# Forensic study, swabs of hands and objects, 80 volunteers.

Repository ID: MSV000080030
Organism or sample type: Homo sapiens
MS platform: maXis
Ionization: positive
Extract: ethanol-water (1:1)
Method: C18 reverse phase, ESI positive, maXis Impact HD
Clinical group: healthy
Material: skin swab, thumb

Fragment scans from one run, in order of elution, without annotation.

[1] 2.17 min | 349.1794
123.1169 / 15 | 125.0589 / 14 | 134.0470 / 18 | 153.0507 / 18 | 153.1283 / 20 | 154.0596 / 14 | 169.1031 / 15 | 171.1098 / 16 | 185.0814 / 18 | 189.0765 / 17 | 220.1302 / 14 | 223.0954 / 14 | 237.1004 / 12 | 242.9996 / 13 | 244.0996 / 13 | 251.0936 / 13 | 252.0584 / 15 | 258.0522 / 13 | 286.1245 / 14 | 289.0878 / 19 | 291.1275 / 15 | 315.1128 / 16 | 319.0561 / 16 | 320.1507 / 13 | 330.2090 / 17 | 347.1646 / 13 | 347.2236 / 12 | 349.1826 / 100

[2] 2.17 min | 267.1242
82.0358 / 51 | 95.0494 / 49 | 109.0997 / 36 | 114.0867 / 45 | 118.0702 / 43 | 120.0797 / 44 | 162.0892 / 37 | 169.1031 / 32 | 179.0396 / 57 | 181.0909 / 45 | 183.0866 / 49 | 183.2077 / 50 | 184.8905 / 25 | 197.1312 / 31 | 201.0468 / 49 | 207.0552 / 27 | 208.0920 / 37 | 209.0710 / 34 | 226.1402 / 27 | 232.1282 / 25 | 235.0448 / 27 | 249.0691 / 31 | 249.1161 / 44 | 249.2040 / 42 | 258.0171 / 44 | 261.2137 / 39 | 265.0671 / 36 | 267.1270 / 100

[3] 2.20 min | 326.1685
111.0541 / 19 | 117.0702 / 18 | 120.0747 / 18 | 133.0860 / 31 | 138.1074 / 17 | 153.0843 / 14 | 167.0005 / 15 | 185.0449 / 14 | 195.0799 / 15 | 201.0387 / 17 | 223.0869 / 14 | 227.1431 / 14 | 239.0638 / 14 | 239.1130 / 14 | 253.1520 / 15 | 254.1556 / 15 | 257.0636 / 14 | 259.0627 / 14 | 263.1595 / 16 | 266.1523 / 17 | 280.1602 / 23 | 280.2141 / 15 | 281.1692 / 37 | 283.1758 / 14 | 299.0580 / 19 | 303.0877 / 14 | 311.1103 / 14 | 326.1674 / 100

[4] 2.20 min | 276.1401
95.0476 / 66 | 99.0799 / 46 | 109.0438 / 57 | 116.0338 / 80 | 136.0825 / 62 | 137.0303 / 47 | 144.0644 / 48 | 162.0340 / 88 | 165.1228 / 51 | 170.0741 / 50 | 174.0925 / 71 | 180.0520 / 53 | 197.1176 / 59 | 198.1208 / 54 | 202.0907 / 59 | 207.1071 / 58 | 221.8060 / 71 | 229.1067 / 43 | 229.9982 / 62 | 233.0654 / 52 | 234.0740 / 45 | 238.1334 / 73 | 239.1205 / 89 | 241.0998 / 50 | 243.1227 / 47 | 249.0632 / 45 | 257.2517 / 52 | 276.1389 / 100

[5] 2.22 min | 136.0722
81.0595 / 49 | 110.0885 / 58 | 113.1061 / 60 | 117.9453 / 46 | 136.0746 / 100

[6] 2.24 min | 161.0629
88.0403 / 15 | 102.0160 / 20 | 105.0316 / 3 | 115.9802 / 14 | 116.9671 / 19 | 125.0542 / 8 | 126.0593 / 23 | 136.0501 / 13 | 137.0513 / 16 | 139.0540 / 21 | 139.9804 / 19 | 142.1028 / 8 | 143.0673 / 33 | 149.9767 / 15 | 161.0651 / 100

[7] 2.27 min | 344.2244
101.0564 / 33 | 105.0335 / 57 | 133.0822 / 90 | 137.0557 / 70 | 143.1091 / 36 | 144.0931 / 39 | 153.0558 / 80 | 154.0572 / 33 | 155.0772 / 42 | 163.0725 / 32 | 165.1201 / 32 | 183.0690 / 35 | 185.0763 / 100 | 189.1423 / 35 | 193.0361 / 35 | 193.0554 / 40 | 200.0897 / 45 | 210.0755 / 34 | 224.1598 / 39 | 225.1614 / 33 | 235.0389 / 36 | 236.0518 / 37 | 240.1498 / 34 | 259.0849 / 37 | 326.1775 / 35 | 327.1943 / 72 | 327.2466 / 43 | 328.1787 / 33

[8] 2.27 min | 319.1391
145.0992 / 10 | 155.0953 / 10 | 167.0775 / 14 | 177.0503 / 10 | 183.1002 / 13 | 187.1056 / 10 | 188.0694 / 11 | 194.0704 / 10 | 197.0839 / 16 | 221.0604 / 10 | 228.0907 / 12 | 231.1572 / 10 | 235.0938 / 10 | 236.0671 / 10 | 237.1005 / 11 | 239.1589 / 10 | 261.1127 / 10 | 261.1346 / 14 | 262.1271 / 10 | 267.0030 / 13 | 268.1216 / 10 | 276.0764 / 12 | 281.0951 / 13 | 295.8361 / 10 | 297.0477 / 13 | 317.2146 / 11 | 317.2940 / 10 | 319.1344 / 100

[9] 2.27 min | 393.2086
136.0337 / 20 | 143.1114 / 15 | 147.8684 / 14 | 149.0088 / 23 | 153.0940 / 15 | 175.0826 / 16 | 178.0967 / 17 | 199.0198 / 14 | 209.0764 / 15 | 223.0985 / 17 | 228.1357 / 17 | 230.1729 / 19 | 231.0544 / 15 | 246.0417 / 16 | 263.0419 / 17 | 274.1673 / 17 | 283.1265 / 15 | 304.7926 / 16 | 307.1432 / 14 | 322.1245 / 14 | 325.1427 / 16 | 328.1931 / 18 | 335.1621 / 19 | 359.0881 / 13 | 375.1298 / 14 | 391.2130 / 19 | 391.2506 / 13 | 393.2118 / 100

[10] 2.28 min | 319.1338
99.0462 / 13 | 113.0784 / 12 | 151.1156 / 10 | 159.0816 / 10 | 161.0674 / 12 | 169.0542 / 12 | 182.0125 / 13 | 201.1118 / 13 | 207.1070 / 12 | 210.0785 / 13 | 214.0327 / 11 | 216.0821 / 13 | 217.0299 / 11 | 217.1646 / 11 | 235.0421 / 11 | 238.1048 / 11 | 251.0781 / 18 | 257.0807 / 11 | 261.1306 / 16 | 275.1063 / 12 | 277.0683 / 13 | 284.0271 / 10 | 299.1105 / 11 | 299.1552 / 11 | 300.2047 / 11 | 317.1809 / 10 | 317.2229 / 10 | 319.1353 / 100

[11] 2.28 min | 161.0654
78.9382 / 73 | 97.9631 / 65 | 112.9305 / 14 | 114.1081 / 57 | 115.0740 / 50 | 118.0703 / 48 | 124.0563 / 58 | 124.8391 / 30 | 125.0569 / 32 | 127.0297 / 80 | 134.0264 / 35 | 136.0569 / 50 | 141.0430 / 65 | 141.9605 / 52 | 143.0693 / 100 | 143.9999 / 16 | 150.0423 / 42

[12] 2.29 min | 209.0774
86.9654 / 27 | 87.1027 / 36 | 97.0634 / 51 | 115.0848 / 36 | 132.0934 / 37 | 143.9904 / 27 | 145.1041 / 38 | 148.0378 / 51 | 151.9697 / 36 | 152.0334 / 49 | 153.0916 / 38 | 166.0667 / 60 | 167.0313 / 32 | 169.1162 / 44 | 175.0932 / 43 | 180.0359 / 36 | 183.1487 / 26 | 186.9806 / 50 | 188.0776 / 47 | 189.0467 / 47 | 190.0538 / 39 | 193.0721 / 27 | 193.0997 / 40 | 193.1398 / 36 | 194.0539 / 34 | 196.0305 / 43 | 207.1384 / 48 | 209.0759 / 100

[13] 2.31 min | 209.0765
95.0454 / 15 | 116.0572 / 13 | 128.9977 / 17 | 137.0930 / 15 | 144.0023 / 17 | 148.0402 / 21 | 149.0687 / 16 | 150.0691 / 19 | 153.0301 / 18 | 153.0695 / 17 | 153.0892 / 15 | 155.0186 / 11 | 169.0464 / 17 | 169.0722 / 15 | 175.1116 / 14 | 182.1171 / 14 | 187.1427 / 17 | 188.0831 / 21 | 190.0840 / 16 | 201.1006 / 17 | 209.0783 / 100

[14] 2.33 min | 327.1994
89.0590 / 86 | 95.0495 / 50 | 109.0334 / 34 | 120.0811 / 42 | 121.0349 / 34 | 125.0924 / 38 | 133.0848 / 100 | 134.0885 / 34 | 136.0731 / 36 | 177.1102 / 60 | 194.0732 / 35 | 214.0152 / 34 | 228.1175 / 32 | 239.0637 / 34 | 248.1616 / 46 | 249.1792 / 43 | 250.0995 / 40 | 250.1655 / 38 | 265.1548 / 36 | 280.1741 / 36 | 283.1700 / 61 | 285.2982 / 33 | 287.2052 / 35 | 305.0322 / 34 | 311.1452 / 33 | 315.3637 / 44 | 325.1557 / 35 | 327.2015 / 64

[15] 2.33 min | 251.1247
109.0604 / 17 | 126.9670 / 24 | 134.0448 / 26 | 135.0802 / 18 | 137.0721 / 21 | 140.1120 / 28 | 143.1210 / 22 | 163.0678 / 20 | 183.0142 / 16 | 187.0132 / 22 | 201.0498 / 29 | 202.0828 / 24 | 205.0921 / 19 | 208.1209 / 23 | 209.0827 / 19 | 211.0506 / 20 | 212.0220 / 22 | 214.0909 / 23 | 217.0738 / 18 | 217.1008 / 26 | 230.0705 / 18 | 233.0501 / 16 | 233.1213 / 22 | 233.1502 / 16 | 234.0343 / 27 | 238.0566 / 23 | 244.1216 / 20 | 251.1271 / 100

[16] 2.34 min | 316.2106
89.0597 / 23 | 102.0932 / 21 | 114.0890 / 21 | 122.0638 / 20 | 149.0582 / 48 | 150.0618 / 23 | 164.0491 / 21 | 167.0775 / 25 | 167.7978 / 22 | 175.1116 / 23 | 178.0560 / 33 | 180.0466 / 21 | 184.1664 / 25 | 185.0754 / 26 | 197.0775 / 42 | 198.0536 / 25 | 203.0589 / 34 | 208.0291 / 21 | 209.0729 / 41 | 212.1610 / 21 | 227.0926 / 29 | 255.0214 / 21 | 255.1318 / 31 | 256.1207 / 30 | 263.0981 / 22 | 269.0729 / 27 | 314.1580 / 29 | 316.2136 / 100

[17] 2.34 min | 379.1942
86.0926 / 18 | 120.0877 / 20 | 153.0400 / 19 | 199.1293 / 21 | 199.1573 / 22 | 207.1327 / 19 | 219.0464 / 20 | 221.0516 / 27 | 243.0605 / 19 | 243.1132 / 56 | 261.0533 / 19 | 265.1224 / 22 | 282.1306 / 18 | 289.1084 / 28 | 291.0653 / 18 | 301.1319 / 21 | 308.1265 / 20 | 309.0519 / 19 | 313.1929 / 20 | 316.2964 / 27 | 318.2229 / 19 | 328.0995 / 24 | 331.2180 / 31 | 345.0234 / 18 | 360.1618 / 18 | 377.1810 / 32 | 377.3200 / 22 | 379.1972 / 100

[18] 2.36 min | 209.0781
85.1051 / 33 | 114.0933 / 39 | 123.0797 / 14 | 125.9834 / 27 | 142.0695 / 24 | 149.0542 / 37 | 153.0548 / 36 | 153.0901 / 35 | 153.1557 / 4 | 162.0085 / 14 | 168.1053 / 38 | 175.1091 / 35 | 181.0805 / 31 | 184.9692 / 31 | 185.0233 / 40 | 187.0840 / 21 | 188.0696 / 42 | 190.0841 / 41 | 191.0253 / 20 | 191.0973 / 30 | 192.2113 / 53 | 200.9823 / 17 | 209.0797 / 100

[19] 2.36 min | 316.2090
84.0794 / 15 | 102.0914 / 14 | 123.1156 / 31 | 129.0565 / 14 | 139.0880 / 15 | 145.0659 / 13 | 149.0568 / 34 | 150.0552 / 15 | 150.0740 / 14 | 156.9378 / 14 | 181.0858 / 15 | 184.0808 / 17 | 194.0588 / 26 | 197.0803 / 33 | 202.1027 / 15 | 203.0703 / 14 | 209.0797 / 16 | 211.1200 / 14 | 220.0673 / 14 | 227.0922 / 24 | 239.0901 / 17 | 251.0970 / 16 | 255.1104 / 17 | 272.1765 / 16 | 281.1104 / 24 | 281.1934 / 20 | 297.2021 / 14 | 316.2076 / 100

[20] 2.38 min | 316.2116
97.1072 / 30 | 102.0891 / 57 | 106.9081 / 26 | 111.0709 / 24 | 112.0767 / 28 | 123.1177 / 37 | 132.1004 / 25 | 141.1234 / 27 | 146.1189 / 25 | 149.0592 / 100 | 166.0797 / 28 | 167.0728 / 24 | 184.0782 / 26 | 194.0552 / 49 | 195.0588 / 26 | 197.0741 / 47 | 198.0813 / 26 | 209.0800 / 72 | 219.0951 / 25 | 223.0543 / 26 | 227.0324 / 23 | 227.0970 / 78 | 263.0912 / 55 | 281.0998 / 25 | 281.1235 / 54 | 283.1547 / 27 | 299.1065 / 64 | 316.2095 / 71

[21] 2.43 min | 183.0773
84.9584 / 13 | 90.9512 / 14 | 97.9721 / 19 | 104.0356 / 16 | 109.0500 / 13 | 119.0009 / 13 | 123.0809 / 17 | 124.0540 / 14 | 125.9855 / 12 | 139.0471 / 23 | 141.9607 / 20 | 143.9593 / 14 | 143.9951 / 12 | 145.0202 / 14 | 149.9230 / 16 | 152.0529 / 13 | 153.0424 / 13 | 153.0645 / 15 | 155.1090 / 15 | 159.9699 / 26 | 160.9626 / 12 | 161.0593 / 44 | 162.0236 / 12 | 162.0640 / 14 | 165.0939 / 15 | 171.0683 / 13 | 173.0318 / 17 | 183.0770 / 100

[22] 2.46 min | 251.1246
89.0616 / 7 | 109.0646 / 8 | 121.0241 / 6 | 122.0761 / 7 | 151.0840 / 7 | 161.0611 / 6 | 170.0924 / 7 | 179.0719 / 10 | 189.0277 / 11 | 193.0060 / 7 | 193.0768 / 12 | 193.1275 / 9 | 197.1149 / 6 | 198.9612 / 7 | 200.0591 / 7 | 204.8106 / 7 | 205.1493 / 6 | 207.9090 / 7 | 211.0681 / 7 | 211.1114 / 8 | 215.1832 / 7 | 217.0213 / 6 | 222.0845 / 7 | 226.8288 / 7 | 233.0473 / 7 | 234.9387 / 8 | 236.1560 / 6 | 251.1236 / 100

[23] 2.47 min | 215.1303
82.0233 / 30 | 86.0964 / 21 | 111.0814 / 29 | 123.0841 / 31 | 132.0478 / 46 | 135.0803 / 9 | 137.0955 / 43 | 151.0742 / 58 | 154.1191 / 35 | 155.1079 / 30 | 155.1277 / 30 | 163.0121 / 8 | 163.1898 / 15 | 169.0827 / 39 | 171.1258 / 8 | 173.0712 / 39 | 174.9750 / 31 | 179.1198 / 30 | 181.0752 / 31 | 191.9993 / 28 | 194.0873 / 26 | 196.0780 / 26 | 197.1211 / 19 | 200.8979 / 10 | 212.1120 / 35 | 215.1336 / 100

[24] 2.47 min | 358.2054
103.0369 / 30 | 131.0606 / 30 | 133.0778 / 32 | 137.1001 / 30 | 145.0803 / 29 | 167.0263 / 28 | 177.1114 / 31 | 211.0335 / 36 | 213.0423 / 34 | 214.0911 / 31 | 221.0726 / 31 | 228.1420 / 51 | 253.1142 / 31 | 274.0902 / 32 | 279.1438 / 33 | 280.1544 / 30 | 298.1969 / 29 | 305.0478 / 39 | 306.1515 / 29 | 319.1207 / 34 | 320.7848 / 29 | 322.1606 / 29 | 339.1192 / 32 | 341.1815 / 100 | 342.2495 / 30 | 356.1488 / 37 | 356.2351 / 31 | 358.2039 / 29

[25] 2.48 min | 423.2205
136.0729 / 14 | 140.0721 / 13 | 149.0628 / 14 | 177.1088 / 14 | 185.0964 / 15 | 185.1207 / 15 | 212.0657 / 16 | 228.0880 / 17 | 229.0798 / 14 | 239.0882 / 18 | 241.1092 / 13 | 257.0446 / 13 | 259.0628 / 15 | 290.0796 / 16 | 292.1111 / 14 | 331.2220 / 13 | 347.1354 / 13 | 357.0723 / 15 | 362.2447 / 14 | 371.1330 / 18 | 385.1490 / 18 | 386.1064 / 15 | 404.1906 / 20 | 404.7064 / 16 | 407.2137 / 15 | 414.4622 / 13 | 421.1912 / 13 | 423.2186 / 100

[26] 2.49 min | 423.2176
113.0722 / 16 | 129.9660 / 14 | 136.0733 / 12 | 141.0904 / 12 | 173.0399 / 16 | 177.8026 / 19 | 180.9897 / 12 | 184.1376 / 25 | 187.1140 / 16 | 195.0634 / 16 | 202.0406 / 14 | 207.0529 / 13 | 224.0977 / 12 | 229.0407 / 17 | 243.1319 / 16 | 249.1136 / 13 | 258.0688 / 13 | 280.0813 / 12 | 313.1898 / 13 | 318.1505 / 15 | 331.1967 / 15 | 341.1614 / 14 | 365.1411 / 14 | 388.1512 / 15 | 397.1914 / 12 | 401.9957 / 12 | 403.1723 / 14 | 423.2234 / 100

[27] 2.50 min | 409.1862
139.0717 / 29 | 173.0425 / 33 | 175.0356 / 32 | 185.0802 / 29 | 187.0379 / 28 | 201.0473 / 54 | 207.0100 / 39 | 221.0431 / 29 | 229.0468 / 29 | 235.0637 / 30 | 240.0763 / 37 | 241.1353 / 48 | 244.0661 / 32 | 263.1327 / 40 | 265.1593 / 40 | 270.8403 / 30 | 277.0918 / 37 | 279.1657 / 36 | 298.1215 / 33 | 301.2117 / 29 | 304.1791 / 29 | 316.1448 / 38 | 317.0715 / 29 | 329.1054 / 33 | 331.0918 / 31 | 365.8214 / 37 | 385.1258 / 29 | 409.1870 / 100

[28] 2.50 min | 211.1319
95.0525 / 66 | 99.0404 / 85 | 100.0797 / 88 | 103.8574 / 62 | 105.0308 / 65 | 109.0691 / 66 | 114.0721 / 75 | 114.0912 / 79 | 125.9835 / 79 | 139.0647 / 75 | 140.0345 / 66 | 141.0904 / 74 | 149.0579 / 87 | 161.0561 / 100 | 167.0649 / 88 | 168.0015 / 97 | 169.1242 / 88 | 170.0743 / 96 | 172.1232 / 68 | 175.0934 / 72 | 179.0799 / 85 | 187.9716 / 66 | 193.1220 / 97 | 194.1178 / 100 | 195.1467 / 75 | 198.0566 / 87 | 204.0859 / 74 | 205.1380 / 65

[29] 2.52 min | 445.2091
89.0616 / 28 | 99.0503 / 22 | 111.0415 / 29 | 129.1017 / 25 | 133.0823 / 29 | 147.0744 / 25 | 201.1036 / 31 | 201.1233 / 26 | 211.1143 / 23 | 225.0568 / 32 | 235.1354 / 24 | 242.1567 / 25 | 247.1252 / 26 | 259.1332 / 28 | 261.1097 / 34 | 265.1411 / 100 | 265.1909 / 25 | 279.1803 / 25 | 283.1480 / 27 | 284.1178 / 27 | 298.0699 / 29 | 314.1719 / 27 | 323.1425 / 23 | 383.1658 / 23 | 385.1295 / 24 | 409.7890 / 28 | 429.2069 / 23 | 443.1885 / 23

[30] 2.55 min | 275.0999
81.0719 / 37 | 95.0477 / 35 | 105.0336 / 39 | 120.0785 / 60 | 130.0792 / 38 | 145.0683 / 39 | 146.1068 / 45 | 147.0840 / 37 | 159.0939 / 49 | 159.1244 / 42 | 166.0813 / 55 | 177.0849 / 36 | 184.0771 / 66 | 185.0804 / 35 | 192.9341 / 34 | 195.0173 / 60 | 202.0840 / 100 | 203.0915 / 62 | 231.1181 / 44 | 237.0886 / 35 | 239.1348 / 34 | 241.1470 / 64 | 252.1567 / 44 | 256.0862 / 35 | 259.1460 / 49 | 262.0823 / 40 | 273.2112 / 36 | 275.0992 / 70

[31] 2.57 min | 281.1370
99.0468 / 26 | 107.0855 / 25 | 116.0638 / 25 | 120.0769 / 22 | 121.0964 / 24 | 133.0893 / 24 | 135.0503 / 22 | 143.0879 / 31 | 167.1169 / 22 | 173.0948 / 28 | 185.0829 / 23 | 189.0907 / 21 | 198.1546 / 29 | 204.0717 / 27 | 209.0802 / 22 | 221.1022 / 26 | 221.1238 / 27 | 221.1465 / 43 | 223.1376 / 25 | 233.1415 / 27 | 237.0459 / 30 | 245.1294 / 50 | 255.0980 / 24 | 257.0225 / 22 | 259.0217 / 28 | 265.1349 / 25 | 279.0842 / 30 | 281.1379 / 100

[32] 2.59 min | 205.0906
93.0679 / 8 | 95.0905 / 7 | 97.9673 / 7 | 111.0753 / 8 | 123.0781 / 8 | 124.0810 / 8 | 133.0023 / 8 | 137.0957 / 8 | 139.0414 / 10 | 140.0488 / 8 | 144.0742 / 9 | 150.0573 / 10 | 152.0632 / 8 | 157.9933 / 8 | 160.0639 / 10 | 161.0646 / 34 | 161.1421 / 10 | 163.0530 / 12 | 174.0779 / 9 | 175.0805 / 11 | 183.0785 / 25 | 187.0950 / 25 | 188.0697 / 8 | 190.0461 / 7 | 190.0872 / 10 | 193.0422 / 7 | 193.0643 / 9 | 205.0905 / 100

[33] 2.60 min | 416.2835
89.0597 / 64 | 90.0626 / 22 | 109.0669 / 25 | 114.0574 / 23 | 121.0987 / 25 | 129.1267 / 35 | 133.0845 / 85 | 147.0505 / 26 | 170.1211 / 24 | 177.1094 / 41 | 205.0642 / 24 | 216.1381 / 32 | 217.1417 / 26 | 221.0906 / 27 | 221.1419 / 24 | 222.0553 / 22 | 239.1442 / 22 | 241.1095 / 25 | 243.1449 / 28 | 247.0912 / 22 | 313.0178 / 25 | 318.1595 / 25 | 326.2666 / 27 | 339.1270 / 28 | 357.1593 / 29 | 371.2301 / 75 | 382.1593 / 28 | 416.2849 / 100

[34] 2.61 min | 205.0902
107.0500 / 29 | 145.9245 / 12 | 149.1004 / 13 | 151.0719 / 21 | 158.9917 / 5 | 160.0311 / 13 | 160.0613 / 16 | 161.0663 / 22 | 164.1666 / 11 | 167.0213 / 11 | 169.0441 / 15 | 169.0777 / 13 | 172.0309 / 17 | 175.2198 / 14 | 181.0754 / 21 | 183.0766 / 37 | 185.0857 / 17 | 187.0961 / 27 | 188.8093 / 5 | 190.0652 / 13 | 191.0888 / 15 | 205.0919 / 100

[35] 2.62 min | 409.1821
122.0960 / 12 | 147.0770 / 12 | 155.0882 / 13 | 198.0540 / 15 | 208.0554 / 12 | 224.0964 / 12 | 227.0896 / 12 | 227.1135 / 13 | 229.1522 / 14 | 233.1021 / 12 | 240.0549 / 12 | 250.0722 / 11 | 251.0503 / 12 | 251.0939 / 12 | 268.0825 / 11 | 270.1833 / 12 | 277.0953 / 13 | 278.1674 / 21 | 279.0810 / 12 | 292.1726 / 11 | 334.7118 / 12 | 348.1291 / 12 | 349.1849 / 12 | 350.1795 / 15 | 368.1096 / 12 | 396.1544 / 14 | 402.7496 / 14 | 407.1876 / 100

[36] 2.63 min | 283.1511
93.0698 / 19 | 99.0859 / 19 | 110.0739 / 20 | 111.0500 / 20 | 115.0765 / 18 | 120.0835 / 20 | 123.0511 / 19 | 127.0389 / 18 | 135.0804 / 23 | 173.0713 / 19 | 177.1680 / 24 | 183.0172 / 27 | 185.1208 / 27 | 193.0144 / 25 | 194.1123 / 24 | 199.1717 / 19 | 200.1464 / 20 | 206.0701 / 22 | 213.9836 / 20 | 218.1269 / 21 | 222.1114 / 21 | 238.1521 / 21 | 240.1688 / 18 | 251.0863 / 40 | 253.0701 / 21 | 265.1395 / 37 | 268.0667 / 22 | 283.1509 / 100

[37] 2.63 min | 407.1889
107.0315 / 20 | 110.0927 / 20 | 120.0748 / 19 | 121.0680 / 21 | 180.1029 / 21 | 189.0279 / 21 | 197.1262 / 27 | 198.2078 / 26 | 211.1405 / 19 | 233.0596 / 21 | 233.1203 / 23 | 235.0882 / 21 | 239.0456 / 21 | 250.0622 / 23 | 264.0945 / 20 | 282.0844 / 20 | 287.1619 / 38 | 309.0035 / 21 | 323.0534 / 20 | 345.2087 / 21 | 349.1871 / 44 | 360.1255 / 25 | 373.1656 / 22 | 384.1006 / 21 | 385.1532 / 24 | 401.8882 / 23 | 405.1426 / 22 | 407.1833 / 100

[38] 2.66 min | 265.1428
84.0759 / 48 | 105.0664 / 71 | 120.0836 / 49 | 123.0755 / 59 | 137.1353 / 40 | 139.0742 / 39 | 143.0714 / 50 | 155.0989 / 43 | 157.0950 / 42 | 159.0795 / 45 | 159.1174 / 40 | 160.0790 / 45 | 165.0517 / 55 | 170.0200 / 51 | 175.1068 / 48 | 179.0762 / 53 | 185.1372 / 49 | 187.1170 / 77 | 193.0891 / 40 | 205.1183 / 39 | 207.0760 / 47 | 207.0974 / 46 | 209.1321 / 47 | 213.1194 / 40 | 231.1125 / 49 | 242.0643 / 40 | 244.0663 / 45 | 249.1047 / 100

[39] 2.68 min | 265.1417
109.0604 / 44 | 116.0723 / 46 | 125.0614 / 50 | 135.0756 / 43 | 146.0730 / 51 | 155.0855 / 48 | 157.0843 / 49 | 159.0767 / 45 | 159.1194 / 48 | 172.0684 / 46 | 175.0749 / 68 | 177.0981 / 45 | 180.9869 / 43 | 182.0743 / 52 | 182.0930 / 47 | 185.1044 / 44 | 195.0244 / 45 | 203.0703 / 48 | 208.0178 / 61 | 213.1012 / 79 | 217.1208 / 49 | 218.1325 / 43 | 231.1184 / 100 | 232.0953 / 60 | 232.1241 / 45 | 240.7913 / 68 | 246.1449 / 52 | 252.0944 / 61

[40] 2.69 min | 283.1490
99.0443 / 31 | 99.0938 / 28 | 111.0792 / 32 | 115.0828 / 27 | 120.0877 / 37 | 123.0797 / 27 | 123.1127 / 28 | 133.1029 / 36 | 134.1047 / 28 | 146.0372 / 27 | 150.0911 / 31 | 160.1441 / 31 | 163.0755 / 28 | 191.1737 / 37 | 211.1287 / 30 | 224.1273 / 29 | 231.9076 / 35 | 236.0856 / 42 | 243.1444 / 28 | 251.0859 / 44 | 260.0844 / 42 | 261.0567 / 30 | 263.1776 / 36 | 265.1419 / 70 | 267.1494 / 29 | 268.1609 / 33 | 281.1361 / 27 | 283.1459 / 100

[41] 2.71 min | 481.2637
84.0356 / 6 | 107.0457 / 7 | 121.0372 / 6 | 156.0847 / 7 | 169.1137 / 8 | 170.1130 / 7 | 210.1087 / 7 | 228.0938 / 7 | 233.0836 / 9 | 255.1354 / 8 | 265.1161 / 7 | 268.1706 / 7 | 281.1366 / 10 | 285.1003 / 7 | 291.1231 / 8 | 295.1085 / 7 | 295.8636 / 8 | 312.0753 / 6 | 314.1577 / 6 | 327.0851 / 6 | 351.6983 / 7 | 376.9688 / 7 | 378.1469 / 7 | 403.9067 / 7 | 411.1945 / 7 | 411.2227 / 8 | 470.7632 / 7 | 481.2611 / 100

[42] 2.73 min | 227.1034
85.0673 / 12 | 97.1033 / 8 | 98.1029 / 9 | 99.0799 / 8 | 109.0966 / 8 | 121.0635 / 8 | 123.9413 / 8 | 132.0592 / 9 | 148.0645 / 8 | 151.1261 / 9 | 152.0654 / 10 | 153.0923 / 10 | 154.0871 / 8 | 161.0580 / 11 | 169.0440 / 10 | 173.1575 / 8 | 180.0068 / 10 | 183.0748 / 16 | 189.0578 / 10 | 205.0939 / 17 | 206.0729 / 10 | 206.0957 / 10 | 209.1525 / 15 | 211.0999 / 8 | 214.0417 / 9 | 215.0617 / 9 | 216.0882 / 9 | 227.1028 / 100

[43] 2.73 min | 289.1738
110.0717 / 60 | 116.0680 / 48 | 117.1112 / 48 | 127.0343 / 52 | 133.1076 / 44 | 153.0893 / 54 | 154.1239 / 54 | 163.1187 / 53 | 172.1258 / 48 | 174.0757 / 80 | 179.0825 / 58 | 193.1165 / 65 | 195.0439 / 46 | 211.1259 / 82 | 226.0750 / 44 | 229.0618 / 56 | 229.1159 / 48 | 230.1401 / 56 | 246.1727 / 100 | 247.1752 / 46 | 250.0715 / 46 | 252.0464 / 45 | 265.0677 / 51 | 268.0731 / 68 | 271.1713 / 55 | 277.0587 / 44 | 281.0702 / 58 | 287.1988 / 46

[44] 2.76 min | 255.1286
99.0423 / 48 | 109.0956 / 45 | 111.0918 / 48 | 122.1002 / 43 | 123.0841 / 35 | 135.0987 / 58 | 147.0406 / 45 | 166.1180 / 40 | 173.0136 / 41 | 182.1091 / 46 | 193.1246 / 44 | 194.0124 / 45 | 195.0932 / 100 | 195.1327 / 39 | 196.0964 / 80 | 197.0794 / 35 | 209.0656 / 44 | 213.0481 / 38 | 219.1466 / 59 | 222.1082 / 45 | 237.1204 / 38 | 237.1324 / 48 | 237.2232 / 40 | 239.0822 / 42 | 239.1284 / 63 | 239.1561 / 44 | 240.0946 / 35 | 249.0736 / 71

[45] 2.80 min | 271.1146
97.9710 / 25 | 113.0996 / 27 | 131.0764 / 39 | 133.1075 / 29 | 139.0692 / 24 | 141.0643 / 25 | 141.0855 / 33 | 146.0876 / 28 | 155.0781 / 25 | 157.1096 / 25 | 169.0000 / 23 | 177.0584 / 31 | 182.1118 / 26 | 184.0356 / 26 | 189.0413 / 24 | 189.0905 / 24 | 192.0763 / 26 | 193.0832 / 28 | 205.0866 / 26 | 209.1116 / 28 | 218.1560 / 28 | 218.2030 / 26 | 247.0202 / 42 | 249.0036 / 26 | 251.1696 / 26 | 261.0342 / 25 | 269.1742 / 27 | 271.1165 / 100

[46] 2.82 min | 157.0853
83.0877 / 67 | 97.9939 / 20 | 111.0768 / 66 | 111.1043 / 26 | 113.0933 / 21 | 113.9638 / 26 | 122.1068 / 27 | 123.0113 / 17 | 124.9887 / 19 | 125.0982 / 18 | 129.0925 / 18 | 130.9998 / 38 | 133.0479 / 28 | 134.0126 / 20 | 137.0046 / 23 | 138.0514 / 14 | 139.0786 / 27 | 140.0862 / 30 | 146.0443 / 27 | 146.0659 / 28 | 146.8960 / 14 | 147.0671 / 33 | 149.0166 / 24 | 150.0618 / 31 | 155.0617 / 28 | 157.0817 / 100

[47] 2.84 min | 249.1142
93.0697 / 12 | 95.0574 / 14 | 97.0994 / 12 | 120.0442 / 14 | 125.0570 / 13 | 142.0719 / 13 | 152.0556 / 14 | 153.0869 / 12 | 157.0649 / 15 | 159.0831 / 13 | 161.0630 / 12 | 174.0821 / 12 | 179.0559 / 13 | 182.9767 / 17 | 183.0687 / 15 | 187.0850 / 14 | 196.0836 / 13 | 202.0660 / 16 | 203.0393 / 14 | 204.1284 / 12 | 205.0935 / 15 | 217.0921 / 14 | 223.0840 / 12 | 227.1027 / 22 | 231.1279 / 12 | 232.1226 / 15 | 233.0573 / 22 | 249.1137 / 100

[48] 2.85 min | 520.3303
133.0838 / 70 | 167.0597 / 20 | 177.1187 / 59 | 184.0755 / 22 | 189.1234 / 21 | 199.1463 / 19 | 219.0942 / 32 | 221.1379 / 20 | 239.1394 / 19 | 243.1321 / 23 | 243.1569 / 21 | 247.1127 / 19 | 267.1560 / 27 | 287.0808 / 20 | 302.2026 / 21 | 303.1883 / 19 | 325.1093 / 19 | 354.0885 / 22 | 358.2302 / 19 | 359.1557 / 19 | 361.1936 / 20 | 375.7851 / 21 | 503.3040 / 81 | 505.0740 / 24 | 517.2192 / 23 | 518.2120 / 46 | 518.3187 / 31 | 520.3260 / 100

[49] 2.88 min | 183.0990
95.0849 / 40 | 96.0524 / 38 | 97.9711 / 46 | 99.0464 / 26 | 99.9784 / 32 | 106.0671 / 39 | 113.9636 / 37 | 123.1283 / 28 | 124.0831 / 37 | 125.0959 / 37 | 125.1216 / 40 | 131.0038 / 29 | 140.0582 / 37 | 141.9617 / 27 | 141.9706 / 32 | 148.0574 / 41 | 151.0695 / 39 | 154.8605 / 46 | 155.0622 / 27 | 159.9690 / 29 | 160.9705 / 41 | 165.0956 / 37 | 167.0625 / 32 | 167.1087 / 32 | 169.0855 / 36 | 173.0635 / 35 | 180.0230 / 32 | 183.0959 / 100

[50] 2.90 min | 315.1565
88.0329 / 19 | 120.0819 / 22 | 121.0836 / 19 | 133.0847 / 23 | 149.0565 / 45 | 161.0966 / 22 | 163.0604 / 27 | 167.0778 / 19 | 172.0920 / 20 | 178.9603 / 19 | 201.1207 / 22 | 205.0964 / 26 | 209.1176 / 32 | 211.0750 / 49 | 219.0910 / 22 | 233.0696 / 33 | 238.0985 / 20 | 250.9557 / 20 | 253.1193 / 23 | 261.0763 / 20 | 261.1248 / 22 | 277.1813 / 23 | 278.9149 / 20 | 279.1371 / 100 | 280.1492 / 23 | 297.1496 / 37 | 298.1433 / 25 | 307.1717 / 21

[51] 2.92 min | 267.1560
83.0872 / 13 | 92.0580 / 14 | 97.1053 / 15 | 111.1233 / 15 | 121.0395 / 17 | 121.0701 / 14 | 129.0769 / 13 | 142.1360 / 13 | 145.0980 / 15 | 151.0981 / 14 | 153.9144 / 12 | 154.1192 / 13 | 156.0377 / 17 | 157.0699 / 14 | 157.1048 / 15 | 170.0509 / 12 | 173.0660 / 13 | 178.0598 / 15 | 207.1015 / 13 | 207.1273 / 13 | 219.1024 / 14 | 223.0930 / 14 | 223.1999 / 15 | 225.1375 / 15 | 232.1075 / 14 | 236.1530 / 14 | 249.1122 / 30 | 267.1566 / 100
